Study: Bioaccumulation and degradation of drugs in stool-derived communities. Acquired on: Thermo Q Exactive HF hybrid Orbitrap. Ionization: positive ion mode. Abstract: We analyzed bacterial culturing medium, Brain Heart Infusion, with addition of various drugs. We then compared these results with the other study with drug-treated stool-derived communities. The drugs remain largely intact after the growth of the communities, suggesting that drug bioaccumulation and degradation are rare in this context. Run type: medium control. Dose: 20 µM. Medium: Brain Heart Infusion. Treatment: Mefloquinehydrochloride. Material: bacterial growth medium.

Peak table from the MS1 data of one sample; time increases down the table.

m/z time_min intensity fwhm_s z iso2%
116.0821 0.55 6.2e5 2 - -
267.1340 0.55 5.9e5 4 - -
410.2284 0.55 4.8e5 3 - -
275.1601 0.55 4.5e5 2 - -
223.1076 0.55 4.5e5 3 - -
344.2277 0.55 4.5e5 2 - -
285.1234 0.55 3.8e5 3 - -
141.1023 0.55 3.7e5 4 - -
117.0059 0.55 4.3e6 1 - -
128.5139 0.55 4.2e6 1 - -
217.9772 0.55 3.5e6 2 - -
196.9567 0.55 3.0e6 2 - -
175.9828 0.55 2.8e6 2 - -
319.1863 0.55 2.5e6 3 - -
212.0917 0.55 1.9e6 4 - -
273.1809 0.55 1.7e6 8 - -
176.9507 0.55 1.3e6 1 - -
199.1441 0.55 1.3e6 2 - -
243.1704 0.55 1.2e6 4 - -
300.2018 0.55 7.6e5 2 - -
406.1952 0.55 5.4e5 2 - -
379.1866 0.55 5.3e5 2 - -
439.2916 0.55 4.5e5 2 - -
256.1756 0.55 4.5e5 2 - -
147.0074 0.56 3.9e6 2 - -
252.1231 0.56 3.9e6 3 1 -
158.0634 0.56 2.0e6 7 - -
134.9564 0.56 1.7e6 3 - -
185.0744 0.56 6.5e5 3 - -
224.0919 0.56 4.8e5 2 - -
135.4995 0.57 4.5e6 2 - -
365.9029 0.57 3.0e6 3 - -
324.8764 0.57 1.5e6 3 - -
159.0383 0.57 1.5e6 2 - -
135.0554 0.57 1.1e6 1 - -
178.0897 0.58 4.5e6 3 - -
402.8900 0.58 3.5e6 4 - -
111.0556 0.58 1.1e6 6 - -
165.5012 0.58 2.7e6 5 - -
143.9902 0.58 1.9e6 4 - -
62.9905 0.59 3.2e6 6 - -
145.4897 0.59 2.2e6 3 - -
260.9560 0.59 1.8e6 5 - -
63.0070 0.60 2.6e6 5 - -
81.0306 0.60 2.6e6 5 - -
246.9311 0.60 2.2e6 5 - -
161.0268 0.60 1.9e6 5 - -
157.5881 0.60 1.6e6 5 - -
153.9930 0.60 1.4e6 2 - -
145.9857 0.61 4.5e6 3 - -
65.9941 0.61 2.3e6 6 - -
297.9633 0.61 1.3e6 4 - -
257.9632 0.62 3.8e6 5 - -
83.0166 0.62 1.9e6 6 - -
160.0306 0.62 1.2e6 3 - -
255.9631 0.62 2.0e6 6 - -
146.0601 0.63 3.4e6 5 - -
453.3073 0.63 1.7e6 8 - -
124.0759 0.63 4.7e6 9 - -
62.0190 0.63 4.0e6 7 - -
115.0503 0.63 3.0e6 4 - -
134.9563 0.63 2.1e6 5 - -
168.1020 0.63 2.0e6 4 - -
204.1231 0.65 2.0e6 4 - -
274.1835 0.65 1.3e6 2 - -
162.0774 0.65 3.6e6 4 - -
160.0968 0.65 2.0e6 3 - -
186.0761 0.65 1.8e6 4 - -
147.0074 0.65 1.3e6 5 - -
305.1708 0.66 3.3e6 7 - -
339.1374 0.66 3.3e6 3 - -
221.9731 0.66 2.4e6 9 - -
336.1663 0.66 1.5e6 3 - -
170.0810 0.66 8.3e5 4 - -
138.0914 0.67 4.1e6 7 - -
223.9683 0.67 1.2e6 5 - -
174.1125 0.67 9.2e5 3 - -
108.0446 0.67 1.5e6 5 - -
283.1055 0.67 1.2e6 4 - -
378.0382 0.67 9.2e5 3 - -
117.0059 0.68 2.6e6 6 - -
104.0709 0.68 1.5e6 5 - -
120.0657 0.68 6.3e5 3 - -
301.1183 0.69 1.2e6 4 - -
208.1889 0.69 5.6e5 2 - -
421.2443 0.69 1.3e6 3 - -
135.0554 0.69 9.3e5 2 - -
149.0710 0.70 2.6e6 5 - -
220.9764 0.70 1.7e6 7 - -
172.0968 0.70 1.7e6 3 - -
221.9677 0.70 1.4e6 6 - -
188.0918 0.70 1.4e6 5 - -
233.0954 0.70 1.2e6 2 - -
204.0867 0.70 9.4e5 3 - -
241.0818 0.70 7.6e5 2 - -
165.1023 0.70 5.4e5 2 - -
236.9626 0.71 4.3e6 5 - -
207.1857 0.71 2.3e6 4 - -
224.1393 0.71 7.0e5 5 - -
201.9757 0.71 6.2e5 2 - -
